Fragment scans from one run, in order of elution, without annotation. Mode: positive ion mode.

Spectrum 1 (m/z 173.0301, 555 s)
150.014, 100.0
122.020, 38.3
132.004, 32.4
173.030, 7.3
104.009, 6.3
148.977, 5.3
99.004, 4.2
149.941, 3.8
130.967, 3.7
128.951, 3.6
131.930, 3.4
149.978, 3.2
80.993, 2.2

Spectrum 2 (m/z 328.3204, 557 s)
263.905, 100.0
286.921, 27.4
245.894, 14.4
281.916, 13.9
263.890, 13.1
263.866, 10.2
245.881, 7.2
231.814, 6.7
280.809, 6.1
174.937, 5.9
252.726, 5.6

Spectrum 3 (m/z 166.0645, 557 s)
142.967, 100.0
102.022, 20.4
84.012, 11.0
124.957, 5.7
120.033, 4.9
125.038, 3.5
83.930, 2.9
121.987, 2.4
101.941, 2.1

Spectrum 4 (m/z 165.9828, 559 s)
142.967, 100.0
102.022, 17.0
165.983, 10.7
84.012, 9.1
124.957, 6.0
83.930, 4.5
120.033, 3.9
115.965, 2.8
125.038, 2.6
101.941, 2.5

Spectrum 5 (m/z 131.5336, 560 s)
88.005, 100.0
79.000, 28.8
115.964, 13.2
97.010, 11.8
122.019, 5.3
116.972, 4.7
111.021, 4.2
69.994, 2.8
100.014, 2.8
61.093, 2.0

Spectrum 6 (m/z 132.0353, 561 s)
88.005, 100.0
89.003, 62.2
97.010, 25.8
98.008, 15.6
115.964, 13.6
122.020, 12.7
79.000, 10.4
111.021, 8.6
79.997, 7.4
100.014, 7.4
117.960, 6.5
116.972, 6.0
112.018, 5.1
99.004, 3.7
91.009, 2.3

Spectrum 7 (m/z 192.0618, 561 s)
128.019, 100.0
110.009, 30.7
151.035, 13.4
146.030, 10.4
123.965, 8.7
169.035, 8.5
82.014, 7.9
100.025, 6.6
113.964, 4.1
96.996, 3.9
68.983, 3.8
118.984, 3.3
168.940, 3.2
151.024, 2.8
86.993, 2.6
72.045, 2.6
141.959, 2.2
166.987, 2.1

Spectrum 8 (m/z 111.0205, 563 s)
88.005, 100.0
79.000, 32.5
97.010, 8.4

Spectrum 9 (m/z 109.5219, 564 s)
77.999, 100.0
87.005, 90.2
86.007, 2.7
77.002, 2.6
72.938, 2.6
74.998, 2.2

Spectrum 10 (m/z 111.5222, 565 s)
88.005, 100.0
89.003, 54.1
79.000, 20.0
79.997, 14.8
97.010, 9.7
98.008, 6.3

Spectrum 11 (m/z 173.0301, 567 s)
150.014, 100.0
122.019, 40.6
132.004, 40.0
173.030, 8.0
104.009, 7.0
148.977, 5.9
130.967, 4.6
99.004, 4.1
131.930, 3.6
145.035, 3.0
89.941, 3.0
149.978, 2.9
149.940, 2.9
128.951, 2.8
80.993, 2.1
131.967, 2.1

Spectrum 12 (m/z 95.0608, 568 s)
72.029, 100.0
63.023, 34.3
71.030, 8.9
83.038, 3.6
62.024, 3.4
81.034, 2.7
67.055, 2.3
84.012, 2.1

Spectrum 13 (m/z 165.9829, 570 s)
142.967, 100.0
102.022, 19.8
165.983, 12.9
84.012, 9.1
124.956, 5.6
120.033, 5.4
83.930, 3.8
125.038, 3.2
101.941, 2.1

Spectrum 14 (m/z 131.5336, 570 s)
88.005, 100.0
79.000, 34.3
115.964, 16.7
97.010, 13.8
122.019, 4.4
116.972, 4.0
111.021, 3.0
80.993, 2.2
91.009, 2.0

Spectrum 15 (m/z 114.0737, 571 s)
71.030, 100.0
91.001, 65.1
73.048, 44.0
72.938, 42.5
91.058, 42.1
62.025, 39.3
81.996, 26.6
90.948, 10.5
79.055, 6.0
80.035, 4.4
100.006, 4.2
76.871, 3.8

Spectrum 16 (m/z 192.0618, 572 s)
128.020, 100.0
110.009, 32.3
151.035, 12.7
146.030, 10.7
169.035, 10.5
82.014, 7.4
100.025, 7.2
123.965, 6.4
86.993, 5.3
151.024, 4.1
113.964, 4.0
68.983, 3.8
96.996, 3.6
168.940, 2.5
105.004, 2.0

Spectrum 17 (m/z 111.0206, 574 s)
88.005, 100.0
79.000, 37.2
97.010, 7.9
77.999, 4.2
98.962, 3.4
87.005, 2.3

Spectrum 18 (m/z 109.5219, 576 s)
77.999, 100.0
87.005, 81.0
77.002, 3.0
72.938, 2.4
86.007, 2.4
74.998, 2.3

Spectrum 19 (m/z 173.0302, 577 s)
150.014, 100.0
122.020, 39.7
132.004, 36.8
173.030, 7.7
104.009, 7.3
148.977, 5.6
130.967, 4.7
99.004, 4.3
128.951, 4.0
149.980, 3.7
149.941, 3.4
89.940, 2.6
131.930, 2.4
145.035, 2.3
80.993, 2.2

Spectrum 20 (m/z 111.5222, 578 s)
88.005, 100.0
89.003, 56.3
79.000, 27.4
79.997, 16.1
97.010, 10.6
98.008, 6.7

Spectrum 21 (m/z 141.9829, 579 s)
118.968, 100.0
59.931, 14.5
100.957, 12.6
141.984, 10.8
113.964, 3.6
72.938, 3.5
70.975, 3.1

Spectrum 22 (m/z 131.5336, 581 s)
88.005, 100.0
79.000, 28.7
115.964, 18.4
97.010, 8.8
116.972, 4.3
100.014, 3.0
122.020, 2.8
69.994, 2.6
85.988, 2.4
74.027, 2.3

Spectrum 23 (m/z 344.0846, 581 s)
194.941, 100.0
217.957, 70.0
212.951, 30.5
166.946, 13.5
235.967, 12.6
258.984, 6.7
265.018, 5.0
176.930, 4.6
205.969, 4.2
283.030, 3.8
303.059, 3.1
148.935, 2.7
227.938, 2.5
152.189, 2.2

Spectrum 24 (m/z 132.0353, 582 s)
88.005, 100.0
89.003, 76.4
79.000, 16.0
115.964, 15.8
97.010, 12.4
98.008, 12.0
79.997, 8.8
122.019, 7.3
117.960, 5.7
100.014, 5.2
112.018, 5.0
116.972, 4.3
111.021, 4.2
79.018, 2.1
99.003, 2.0

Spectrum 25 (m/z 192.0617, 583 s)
128.020, 100.0
110.009, 32.9
151.035, 12.8
146.030, 10.8
169.035, 10.8
123.965, 7.5
100.025, 7.1
82.014, 7.0
86.993, 5.7
151.024, 4.5
96.996, 4.0
68.983, 3.9
113.964, 3.8
72.045, 3.6
168.940, 3.1
118.984, 3.0
136.964, 2.6
141.959, 2.3
128.951, 2.3
169.053, 2.2
148.977, 2.1

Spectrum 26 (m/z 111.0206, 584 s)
88.005, 100.0
79.000, 36.0
97.010, 7.5

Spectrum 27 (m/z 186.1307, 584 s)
163.115, 100.0
61.011, 49.7
145.104, 32.1
79.022, 22.4
93.037, 19.3
75.027, 18.5
117.980, 17.8
127.094, 16.0
186.131, 11.7
77.006, 11.6
118.983, 11.0
128.951, 10.3
107.053, 10.1
84.960, 9.2
116.972, 9.1
115.965, 8.7
117.976, 7.6
115.954, 7.5
114.957, 7.3
100.967, 6.5
121.987, 6.0
162.967, 5.3

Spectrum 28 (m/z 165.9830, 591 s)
142.967, 100.0
102.022, 20.0
165.983, 13.5
84.012, 8.6
124.957, 6.6
120.033, 5.1
125.038, 3.9
121.987, 3.2
83.930, 3.0
115.964, 2.6
85.946, 2.4

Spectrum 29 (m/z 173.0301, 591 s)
150.014, 100.0
122.020, 39.8
132.004, 36.7
173.030, 12.0
148.977, 7.4
104.009, 7.3
130.967, 5.9
149.980, 4.6
99.004, 4.3
128.951, 4.2
149.940, 3.4
131.967, 3.1
80.993, 3.0
89.940, 2.9
131.930, 2.7
90.941, 2.7
107.951, 2.4
109.102, 2.2
88.014, 2.1
145.035, 2.1
131.970, 2.0

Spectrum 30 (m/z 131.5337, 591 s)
88.005, 100.0
79.000, 25.8
115.965, 14.8
97.010, 6.7
116.972, 4.2

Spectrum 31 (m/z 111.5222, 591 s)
88.005, 100.0
89.003, 64.5
79.000, 27.5
79.997, 14.3
97.010, 11.4
79.018, 4.4
98.008, 4.1
69.994, 3.0
93.003, 2.0

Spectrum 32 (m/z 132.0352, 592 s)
88.005, 100.0
89.003, 74.1
79.000, 15.8
115.964, 13.0
97.010, 11.6
79.997, 11.6
98.008, 11.3
117.960, 8.2
122.019, 6.9
100.014, 6.5
112.018, 4.3
111.021, 4.3
116.972, 3.5
118.968, 2.9
99.004, 2.1
91.009, 2.1
79.019, 2.0

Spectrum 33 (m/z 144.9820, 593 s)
122.020, 100.0
121.966, 64.4
104.009, 9.5
62.930, 8.2
103.956, 6.4
144.982, 5.9
75.027, 2.5
93.037, 2.3
122.898, 2.1
100.111, 2.1
80.940, 2.0
139.842, 2.0

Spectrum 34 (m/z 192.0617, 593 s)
128.020, 100.0
110.009, 26.5
151.035, 13.1
146.030, 11.3
169.035, 8.8
123.965, 7.1
100.025, 6.5
96.996, 6.2
82.014, 5.5
151.024, 3.9
72.045, 3.3
113.964, 3.0
146.981, 2.6
68.983, 2.6
86.993, 2.5
168.940, 2.3
105.004, 2.0
158.962, 2.0

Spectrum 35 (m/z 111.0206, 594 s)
88.005, 100.0
79.000, 45.1
97.010, 7.7
77.999, 2.8
87.005, 2.6

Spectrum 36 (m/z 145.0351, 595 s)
122.020, 100.0
121.966, 84.6
62.930, 12.3
103.956, 11.3
145.035, 10.1
104.009, 6.6
93.037, 5.4
75.027, 3.7
107.037, 2.5
113.013, 2.3
130.078, 2.2

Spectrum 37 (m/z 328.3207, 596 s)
263.905, 100.0
286.922, 18.8
281.916, 13.8
207.875, 9.6
235.870, 9.4
235.895, 9.2
263.865, 8.8
219.149, 7.5
95.017, 5.2
291.118, 4.5
245.895, 4.3
53.015, 4.3
312.799, 4.1

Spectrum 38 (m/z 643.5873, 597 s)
171.014, 100.0
153.003, 43.2
391.306, 42.7
643.589, 27.4
155.019, 26.7
137.008, 23.4
121.014, 6.6
219.990, 5.7
292.316, 5.4
112.044, 5.2
62.012, 5.2
58.070, 4.8

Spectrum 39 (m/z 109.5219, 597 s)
77.999, 100.0
87.005, 76.8
77.002, 4.2
72.938, 3.0
86.007, 2.6
68.994, 2.3

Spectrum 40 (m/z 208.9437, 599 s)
192.069, 100.0
173.074, 49.7
72.045, 42.1
191.085, 21.7
120.048, 21.1
138.058, 16.4
84.960, 15.4
117.960, 12.2
164.074, 8.3
96.996, 6.8
208.944, 6.6
181.100, 6.4
203.938, 6.1
185.928, 5.5
150.022, 5.3
146.063, 3.7
78.985, 3.7
125.987, 3.6
145.079, 2.8
191.143, 2.7
167.975, 2.6
155.957, 2.5

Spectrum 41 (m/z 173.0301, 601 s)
150.014, 100.0
122.020, 42.2
132.004, 32.0
173.030, 9.2
148.977, 7.7
130.967, 6.6
104.009, 5.4
99.004, 5.1
149.940, 4.9
128.951, 4.3
131.930, 4.0
149.981, 4.0
107.951, 3.4
89.940, 3.0
145.035, 2.4
80.993, 2.1
125.961, 2.0

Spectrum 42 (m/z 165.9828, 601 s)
142.967, 100.0
102.022, 14.4
165.983, 13.6
84.012, 6.3
124.957, 4.6
120.033, 3.5
83.930, 3.2
125.038, 2.3

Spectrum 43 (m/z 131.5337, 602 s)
88.005, 100.0
79.000, 26.3
115.964, 17.8
97.010, 8.4
116.972, 3.6
80.883, 2.6
122.019, 2.6
111.020, 2.4

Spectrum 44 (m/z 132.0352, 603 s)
88.005, 100.0
89.003, 69.1
79.000, 19.2
115.964, 14.4
97.010, 14.2
79.997, 13.4
98.008, 8.8
117.960, 7.5
111.021, 6.4
112.018, 6.2
100.014, 4.2
116.972, 2.6
69.994, 2.5
122.020, 2.5
79.019, 2.4

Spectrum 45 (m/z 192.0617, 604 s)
128.020, 100.0
110.009, 31.1
151.036, 12.0
146.030, 11.1
169.035, 9.2
123.965, 7.8
100.025, 7.3
82.015, 5.7
113.964, 4.4
86.993, 3.7
96.996, 3.5
68.983, 3.3
118.984, 3.0
146.980, 2.9
151.024, 2.7
168.940, 2.6
78.985, 2.5
105.004, 2.3
72.045, 2.2

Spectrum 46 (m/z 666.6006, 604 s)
171.014, 100.0
153.003, 40.9
391.306, 27.5
643.587, 20.5
155.019, 19.8
137.009, 14.9
121.014, 5.4
194.030, 4.5
389.292, 3.2
414.322, 2.8
407.300, 2.3
156.999, 2.1
220.893, 2.0

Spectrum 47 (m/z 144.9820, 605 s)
122.020, 100.0
121.966, 78.0
103.956, 11.1
144.982, 10.6
62.930, 9.8
104.009, 7.8
75.027, 3.1

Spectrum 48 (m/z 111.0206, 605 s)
88.005, 100.0
79.000, 32.2
97.010, 7.0
98.962, 2.0

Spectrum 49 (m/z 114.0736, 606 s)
71.030, 100.0
91.001, 44.4
91.058, 39.3
73.047, 34.4
62.025, 33.5
72.938, 23.6
81.996, 17.2
90.948, 9.4
100.006, 8.4
80.035, 5.5
90.001, 4.5
69.071, 4.1
72.081, 3.5
60.909, 3.5
79.055, 3.4
110.991, 3.1
77.065, 3.1
97.065, 2.7

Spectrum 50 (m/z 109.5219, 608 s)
77.999, 100.0
87.005, 77.0
77.002, 4.4
72.938, 2.9
86.007, 2.6

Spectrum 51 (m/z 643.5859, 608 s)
171.014, 100.0
153.003, 43.1
391.306, 31.4
643.588, 29.0
155.019, 24.2
137.008, 17.3
389.289, 5.7
121.014, 5.2
194.030, 4.3
251.070, 4.0
122.093, 3.8
354.958, 3.8
150.023, 3.6
426.192, 3.5
161.086, 3.5
66.971, 3.4
209.046, 3.4
94.889, 3.3
92.919, 3.2

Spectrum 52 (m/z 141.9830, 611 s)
118.968, 100.0
141.984, 16.2
100.957, 10.4
59.931, 9.9
113.964, 5.4
124.083, 2.8
137.011, 2.6
69.094, 2.6
88.922, 2.5

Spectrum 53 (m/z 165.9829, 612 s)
142.967, 100.0
165.983, 13.2
102.022, 12.9
83.930, 4.5
124.956, 4.3
84.012, 4.0
120.033, 2.9
125.038, 2.1
115.964, 2.0
101.941, 2.0

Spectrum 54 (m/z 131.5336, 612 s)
88.005, 100.0
79.000, 30.4
97.010, 14.2
115.964, 9.2
100.014, 4.3
97.122, 2.5
69.994, 2.4
94.937, 2.1

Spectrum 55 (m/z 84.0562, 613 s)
84.056, 100.0
56.050, 48.1
57.034, 5.2
79.113, 4.2

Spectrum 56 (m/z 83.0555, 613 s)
56.050, 100.0
57.034, 8.6
63.948, 6.1
63.922, 5.7

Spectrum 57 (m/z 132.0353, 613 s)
88.005, 100.0
89.003, 78.6
79.000, 17.1
115.964, 15.8
97.010, 14.9
98.008, 10.3
79.997, 9.5
117.960, 8.2
111.021, 7.6
100.014, 6.7
112.018, 4.6
118.967, 3.1
122.019, 3.1
91.009, 2.3
79.019, 2.3
69.994, 2.1

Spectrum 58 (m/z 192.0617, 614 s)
128.020, 100.0
110.009, 33.0
151.035, 12.9
146.030, 12.2
169.035, 10.1
123.965, 8.0
82.014, 7.7
100.025, 7.3
96.996, 6.1
113.964, 5.5
86.993, 4.1
72.045, 3.2
168.940, 3.2
151.025, 3.0
150.022, 3.0
68.983, 2.7
118.984, 2.5
141.959, 2.4
78.985, 2.2

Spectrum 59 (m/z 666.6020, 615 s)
171.014, 100.0
153.003, 36.7
391.306, 29.2
643.588, 21.6
155.019, 21.4
137.008, 14.6
194.030, 5.1
389.290, 4.3
407.300, 3.7
625.574, 2.5
414.322, 2.5
121.014, 2.2

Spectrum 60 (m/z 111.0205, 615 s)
88.005, 100.0
79.000, 33.8
97.010, 7.2
77.999, 2.8

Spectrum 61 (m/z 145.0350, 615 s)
122.020, 100.0
121.966, 99.4
103.956, 11.9
104.009, 9.9
145.035, 9.4
62.930, 8.7
93.037, 5.3

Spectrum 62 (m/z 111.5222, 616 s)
88.005, 100.0
89.003, 67.2
79.000, 25.1
79.997, 20.8
97.010, 11.0
98.008, 6.7
91.006, 2.6

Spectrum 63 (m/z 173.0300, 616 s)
150.014, 100.0
122.019, 37.1
132.004, 36.8
173.030, 12.1
148.977, 8.5
131.930, 8.2
104.009, 7.1
130.967, 5.9
149.940, 5.5
128.951, 5.3
89.940, 5.0
149.980, 4.8
99.004, 4.0
131.970, 3.3
107.951, 3.0
131.967, 2.8
80.993, 2.6
90.904, 2.5
146.961, 2.5
105.935, 2.3
88.014, 2.1
90.941, 2.0

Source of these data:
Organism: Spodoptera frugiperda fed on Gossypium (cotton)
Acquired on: Q Exactive
Preparation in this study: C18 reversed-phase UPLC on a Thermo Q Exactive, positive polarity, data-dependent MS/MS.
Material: larval midgut content
Method: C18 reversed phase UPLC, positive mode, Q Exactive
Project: Massive Cotton pos gutcontent faeces
